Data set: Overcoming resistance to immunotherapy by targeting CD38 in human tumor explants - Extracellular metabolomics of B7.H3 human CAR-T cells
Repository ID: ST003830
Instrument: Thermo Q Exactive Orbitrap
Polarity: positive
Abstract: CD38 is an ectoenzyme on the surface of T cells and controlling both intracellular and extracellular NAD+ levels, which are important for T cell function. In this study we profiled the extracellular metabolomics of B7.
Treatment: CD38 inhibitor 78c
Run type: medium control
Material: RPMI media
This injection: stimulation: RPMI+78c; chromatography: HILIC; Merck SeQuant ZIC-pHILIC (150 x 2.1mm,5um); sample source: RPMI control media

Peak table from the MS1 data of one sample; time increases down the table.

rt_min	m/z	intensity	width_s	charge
3.48	120.056	6.0e5	14	-
3.48	160.133	5.4e5	15	-
3.48	210.088	5.3e5	26	-
3.48	365.113	4.9e5	8	-
3.48	254.064	4.5e5	12	-
3.48	224.103	4.3e5	37	-
3.50	185.084	1.2e6	15	-
3.50	269.113	5.4e5	34	-
3.50	245.077	4.7e5	12	-
3.50	185.103	4.6e5	26	-
3.50	265.118	4.4e5	23	-
3.50	256.093	3.4e5	42	-
3.52	201.087	2.1e6	15	1
3.52	114.074	1.7e6	5	-
3.52	186.090	1.1e6	16	-
3.52	120.068	1.0e6	14	-
3.52	127.050	6.4e5	8	-
3.52	112.051	6.2e5	26	-
3.52	286.104	4.6e5	15	-
3.52	211.088	4.5e5	13	-
3.52	193.078	3.8e5	10	-
3.54	268.118	9.8e5	21	-
3.54	144.066	9.6e5	16	-
3.54	188.092	7.8e5	19	-
3.54	154.061	7.7e5	20	-
3.54	233.092	7.2e5	21	-
3.54	338.342	3.9e5	42	-
3.54	187.079	3.6e5	17	-
3.56	242.114	3.4e6	34	1
3.56	289.103	2.4e6	17	-
3.56	229.118	6.7e5	30	-
3.56	289.066	5.5e5	16	-
3.56	128.084	4.2e5	17	-
3.56	234.085	3.2e5	12	-
3.58	98.071	1.2e6	9	-
3.58	137.046	7.5e5	14	-
3.58	142.086	6.8e5	20	-
3.58	150.066	6.3e5	14	-
3.58	350.135	5.3e5	30	-
3.58	185.025	3.2e5	19	-
3.60	142.050	9.5e5	28	-
3.60	200.103	7.1e5	21	-
3.60	120.044	5.6e5	20	-
3.60	314.135	4.3e5	29	-
3.60	248.076	3.5e5	22	-
3.62	136.087	1.7e6	14	-
3.62	143.082	1.4e6	6	-
3.62	392.288	4.2e5	142	-
3.62	127.082	3.4e5	13	-
3.64	73.076	2.5e6	8	-
3.64	245.066	2.2e6	13	-
3.64	169.050	8.6e5	20	-
3.64	102.066	6.3e5	16	-
3.64	89.071	4.7e5	7	-
3.64	129.102	3.5e5	22	-
3.64	103.050	3.3e5	8	-
3.64	399.128	3.2e5	20	-
3.66	377.146	2.8e6	22	1
3.66	362.152	1.5e6	13	-
3.66	116.046	8.5e5	14	-
3.66	114.068	7.5e5	14	-
3.66	170.142	6.7e5	9	-
3.66	328.120	4.4e5	10	-
3.66	106.065	3.9e5	9	-
3.66	138.019	3.9e5	13	-
3.68	187.060	2.6e6	16	1
3.68	145.072	2.4e6	14	-
3.68	182.045	1.1e6	10	-
3.68	121.040	7.9e5	21	-
3.70	151.062	3.3e6	20	1
3.70	273.058	8.7e5	15	-
3.70	123.068	4.7e5	12	-
3.72	86.060	1.1e6	35	-
3.72	139.050	8.2e5	28	-
3.72	197.081	5.8e5	15	-
3.72	215.054	5.0e5	12	-
3.72	361.156	4.8e5	12	-
3.72	193.097	4.7e5	16	-
3.73	172.085	2.9e6	16	1
3.73	170.021	1.4e6	9	-
3.73	118.123	1.4e6	16	-
3.73	195.081	1.2e6	16	-
3.73	214.088	8.4e5	13	-
3.73	170.106	6.4e5	12	-
3.73	73.040	4.7e5	13	-
3.73	312.130	3.3e5	21	-
3.73	248.058	3.2e5	14	-
3.73	352.032	3.2e5	12	-
3.75	346.144	2.4e6	12	-
3.75	286.071	7.8e5	23	-
3.75	235.008	4.4e5	9	-
3.75	247.144	4.0e5	19	-
3.75	115.039	3.5e5	17	-
3.77	99.055	1.8e6	12	-
3.77	170.140	1.2e6	13	-
3.77	81.045	9.2e5	154	-
3.77	150.055	8.1e5	20	-
3.77	213.106	6.6e5	13	-
3.77	376.142	5.5e5	26	-
3.77	113.023	3.6e5	14	-
3.77	250.127	3.5e5	22	-
3.77	177.066	3.3e5	54	-
3.79	83.060	3.6e6	13	-
3.79	131.034	2.2e6	14	-
3.79	384.129	1.4e6	41	-
3.79	307.097	1.4e6	9	-
3.79	283.104	1.3e6	19	-
3.79	101.071	1.2e6	14	-
3.79	74.097	6.3e5	61	-
3.79	235.069	5.9e5	25	-
3.79	170.098	5.3e5	10	-
3.79	242.284	3.4e5	18	-
3.81	162.055	1.0e6	15	-
3.81	434.137	9.2e5	13	-
3.81	118.065	7.1e5	21	-
3.81	170.067	6.4e5	19	-
3.83	195.077	2.6e6	35	-
3.83	85.076	2.1e6	7	-
3.83	249.123	1.9e6	21	-
3.83	75.055	7.4e5	10	-
3.85	150.113	3.0e6	20	1
3.85	170.091	2.9e6	16	1
3.85	168.066	1.9e6	20	-
3.85	209.102	1.3e6	32	-
3.85	122.071	9.4e5	9	-
3.85	144.102	9.1e5	45	-
3.85	170.024	6.6e5	9	-
3.85	111.092	6.3e5	9	-
3.85	126.103	5.6e5	9	-
3.85	137.082	4.7e5	8	-
3.85	385.132	3.7e5	13	-
3.85	165.114	3.2e5	46	-
3.85	285.087	3.2e5	22	-
3.87	124.039	1.9e6	22	-
3.87	198.087	6.8e5	19	-
3.87	235.137	4.5e5	38	-
3.87	230.139	4.5e5	38	-
3.89	197.056	8.9e5	14	-
3.89	237.048	4.3e5	12	-
3.89	295.140	3.2e5	7	-
3.91	170.092	3.2e6	7	1
3.91	127.050	2.8e6	17	-
3.91	244.129	2.5e6	23	-
3.91	216.087	2.1e6	20	1
3.91	155.045	1.2e6	15	-
3.91	277.118	3.2e5	22	-
3.93	231.098	2.6e6	34	-
3.93	74.060	1.8e6	5	-
3.93	116.071	1.1e6	28	-
3.93	343.064	1.1e6	32	-
3.93	174.076	1.0e6	27	-
3.93	310.113	9.5e5	13	-
3.93	132.066	5.6e5	23	-
3.93	220.082	5.3e5	15	-
3.93	168.138	4.8e5	47	-
3.93	218.102	3.7e5	33	-
3.93	273.108	3.6e5	17	-
3.93	185.056	3.3e5	13	-
3.95	196.064	1.3e6	16	-
3.95	197.064	5.9e5	15	-
3.95	222.079	4.2e5	27	-
3.95	232.118	4.2e5	20	-
3.95	180.078	4.1e5	9	-
3.95	186.160	3.5e5	96	-
3.97	357.088	7.0e5	32	-
3.97	272.077	6.4e5	20	-
3.99	197.129	2.0e6	20	-
3.99	251.114	3.3e5	18	-
3.99	187.144	3.2e5	119	-
4.00	104.071	3.5e6	30	1
4.00	196.060	1.7e6	22	-
4.00	343.113	1.6e6	31	-
4.00	227.103	1.5e6	38	-
4.00	214.091	1.3e6	36	-
4.00	381.155	1.3e6	42	1
4.00	151.087	9.2e5	32	-
4.00	175.083	8.4e5	13	-
4.00	180.078	6.3e5	10	-
4.00	404.122	6.2e5	24	-
4.00	214.155	6.2e5	31	-
4.00	243.061	5.8e5	22	-
4.00	186.113	5.8e5	21	-
4.00	214.108	3.9e5	28	-
4.00	176.092	3.7e5	42	-
4.02	215.066	2.5e6	23	-
4.02	296.124	1.1e6	32	-
4.02	217.082	1.0e6	22	-
4.02	114.055	8.5e5	29	-
4.02	295.032	6.7e5	24	-
4.02	351.213	3.4e5	23	-
4.04	194.085	7.2e5	44	-
4.04	297.054	4.6e5	22	-
4.04	229.056	4.5e5	25	-
4.06	190.107	2.5e6	51	-
4.06	226.119	1.8e6	31	-
4.06	280.062	1.7e6	24	-
4.06	335.127	1.4e6	27	-
4.06	139.087	1.2e6	23	-
4.06	257.063	7.9e5	31	-
4.06	482.215	6.9e5	33	-
4.06	257.066	6.3e5	24	-
4.06	335.079	4.5e5	28	-
4.08	229.082	3.3e6	15	1
4.08	338.105	1.4e6	33	-
4.08	158.081	1.2e6	29	-
4.08	154.050	1.0e6	22	-
4.08	254.063	9.9e5	15	-
4.08	335.123	9.1e5	25	-
4.08	410.138	8.5e5	37	-
4.08	212.055	6.7e5	18	-
4.10	230.066	2.8e6	16	1
4.10	301.041	1.1e6	29	-
4.10	140.071	6.3e5	16	-
4.10	214.119	4.7e5	28	-
4.10	291.116	4.4e5	23	-
4.10	355.051	3.2e5	10	-
4.12	213.098	1.5e6	39	-
4.12	260.076	4.9e5	32	-
4.12	344.117	3.6e5	31	-
4.14	257.128	8.6e5	33	-
4.14	258.074	7.7e5	30	-
4.14	206.083	6.0e5	29	-
4.14	283.064	5.3e5	24	-
4.14	190.071	4.2e5	23	-
4.14	140.034	3.8e5	13	-
4.16	150.076	2.8e6	8	-
4.16	180.080	9.9e5	21	-
4.16	490.176	9.9e5	38	1
4.16	153.058	3.6e5	14	-
4.16	430.157	3.2e5	8	-
4.18	114.091	2.4e6	38	-
4.18	130.050	2.3e6	5	-
4.18	179.093	1.3e6	15	-
4.18	444.142	8.8e5	17	-
4.18	224.012	8.2e5	23	-
4.18	140.107	8.0e5	15	-
4.18	169.134	5.4e5	29	-
4.18	216.142	5.4e5	27	-
4.18	181.084	5.0e5	28	-
4.18	319.114	4.2e5	22	-
4.20	258.108	1.7e6	17	-
4.20	194.081	1.0e6	25	-
4.20	154.990	8.3e5	5	-
4.20	140.071	6.1e5	13	-
4.20	86.096	4.7e5	52	-
4.20	98.060	3.5e5	17	-
4.22	162.076	2.1e6	33	-
4.22	284.060	1.4e6	30	-
4.22	147.088	7.4e5	12	-
4.22	203.052	5.0e5	12	-
4.22	241.082	4.5e5	33	-
4.22	161.056	4.5e5	12	-
4.22	125.082	4.3e5	10	-
4.22	193.109	3.7e5	32	-
4.24	481.212	2.5e6	40	-
4.24	445.126	1.5e6	13	1
4.24	368.135	1.2e6	13	1
4.24	228.087	1.2e6	40	-
4.24	217.104	8.0e5	16	-
4.24	367.139	5.3e5	10	-
4.24	224.093	4.5e5	16	-
4.24	465.133	3.6e5	36	-
4.24	467.108	3.2e5	9	-
4.24	205.086	3.2e5	31	-
4.24	489.124	3.2e5	8	-
4.25	302.071	1.8e6	14	-
4.25	386.146	1.1e6	10	-
4.25	158.118	9.7e5	22	-
4.25	100.076	8.0e5	29	-
4.25	490.121	4.9e5	9	-
4.25	143.075	4.5e5	8	-
4.25	271.113	4.4e5	20	-
4.25	172.097	3.6e5	52	-
4.25	327.119	3.6e5	23	-
4.27	484.211	4.2e5	23	-
4.27	444.129	3.8e5	12	-
4.27	472.110	3.7e5	14	-
4.27	275.087	3.3e5	20	-
4.29	164.055	3.4e5	9	-
4.31	250.092	2.1e6	23	1
4.31	160.097	5.1e5	31	-
4.31	307.026	4.8e5	13	-
4.31	385.150	3.3e5	6	-
4.33	204.087	2.0e6	25	-
4.33	120.066	1.9e6	31	-
4.33	134.118	1.7e6	17	-
4.33	182.091	1.5e6	28	-
4.33	222.087	1.5e6	23	-
4.33	532.197	1.3e6	20	-
4.33	144.079	9.9e5	14	-
4.33	340.114	6.1e5	36	-
4.33	408.167	6.0e5	13	-
4.33	301.075	5.9e5	13	-
4.33	331.130	5.3e5	10	-
4.33	127.039	3.6e5	18	-
4.33	269.099	3.6e5	80	-
4.35	134.027	2.0e6	17	-
4.35	187.108	8.1e5	46	-
4.35	392.076	8.1e5	22	-
4.35	271.092	5.2e5	22	-
4.35	146.045	4.8e5	10	-
4.35	187.089	4.7e5	9	-
4.35	159.092	4.4e5	37	-
4.35	259.092	3.6e5	23	-
4.35	217.118	3.2e5	22	-
4.37	253.131	5.4e5	28	-
4.37	393.069	4.7e5	21	-
4.37	352.936	3.5e5	16	-
4.37	661.236	3.3e5	15	-
4.39	155.082	2.7e6	14	-
4.39	440.149	1.3e6	44	1
4.39	136.062	1.2e6	12	-
4.39	330.144	4.4e5	22	-
4.39	174.113	4.4e5	24	-
4.39	533.199	4.2e5	17	-
4.39	309.108	3.9e5	16	-
4.39	124.063	3.6e5	22	-
4.39	323.095	3.4e5	17	-
4.39	242.284	3.2e5	21	-
4.41	126.055	3.1e6	17	-
4.41	107.060	1.5e6	16	-
4.41	353.134	1.4e6	25	-
4.41	184.108	1.3e6	18	-
4.41	353.146	8.7e5	17	-
4.41	312.105	8.3e5	13	-
4.41	145.086	5.5e5	17	-
4.41	352.940	4.6e5	28	-
4.41	256.129	3.8e5	26	-
4.41	272.124	3.7e5	30	-
4.41	143.036	3.5e5	14	-
4.43	202.108	2.4e6	16	-
4.43	324.092	1.2e6	15	-
4.43	298.103	8.8e5	32	-
4.43	254.113	5.7e5	30	-
4.43	91.053	4.5e5	34	-
4.43	244.118	4.5e5	13	-
4.43	347.104	3.6e5	26	-
4.45	727.208	2.8e6	18	1
4.45	597.205	2.6e6	10	1
4.45	230.113	1.9e6	16	-
4.45	353.098	1.5e6	21	-
4.45	184.097	1.2e6	18	-
4.45	187.072	9.5e5	12	-
4.45	377.094	9.4e5	20	-
4.45	246.114	9.2e5	14	-
4.45	166.050	8.9e5	9	-
4.45	247.091	6.7e5	9	-
4.45	353.291	5.3e5	22	-
4.45	259.129	5.1e5	23	-
4.45	210.134	5.0e5	15	-
4.45	202.071	4.5e5	10	-
4.45	157.061	4.0e5	15	-
4.47	214.071	2.0e6	21	-
4.47	397.081	1.0e6	43	-
4.47	198.077	8.6e5	8	-
4.47	329.093	7.7e5	18	-
4.47	481.176	7.3e5	31	-
4.47	189.069	3.7e5	23	-
4.48	261.108	1.3e6	18	-
4.48	347.083	5.1e5	20	-
4.48	252.090	4.9e5	17	-
4.48	275.139	4.0e5	25	-
4.48	100.112	4.0e5	16	-
4.48	357.118	3.6e5	15	-
4.48	221.092	3.2e5	13	-
4.48	359.174	3.2e5	5	-
4.50	124.087	3.5e6	13	-
4.50	550.197	1.4e6	11	1
4.50	467.196	1.3e6	17	1
4.50	400.244	3.4e5	43	-
4.50	137.082	3.3e5	7	-
4.50	292.118	3.3e5	23	-
4.52	403.182	2.4e6	9	1
4.52	173.092	1.6e6	17	-
4.52	231.149	4.6e5	38	-
4.52	370.154	3.9e5	23	-
4.52	267.109	3.8e5	11	-
4.52	139.042	3.6e5	8	-
4.52	431.094	3.2e5	16	-
4.52	127.058	3.2e5	11	-
4.54	86.071	2.3e6	7	-
4.54	146.118	1.6e6	23	-
4.54	326.145	7.8e5	6	-
4.54	96.056	4.8e5	10	-
4.54	352.198	3.3e5	10	-
4.56	333.177	1.4e6	17	-
4.56	488.157	5.6e5	15	-
4.56	164.082	5.0e5	11	-
4.56	420.170	4.0e5	17	-
4.56	220.069	3.4e5	8	-
4.58	202.217	5.9e5	95	-
4.60	212.103	1.7e6	24	-
4.60	198.101	3.5e5	13	-
4.62	166.073	2.5e6	17	-
4.62	129.066	2.2e6	15	-
4.64	86.071	2.2e6	11	-
4.64	228.122	1.6e6	13	-
4.64	128.034	1.2e6	15	-
4.64	291.060	5.4e5	15	-
4.64	200.201	4.5e5	31	-
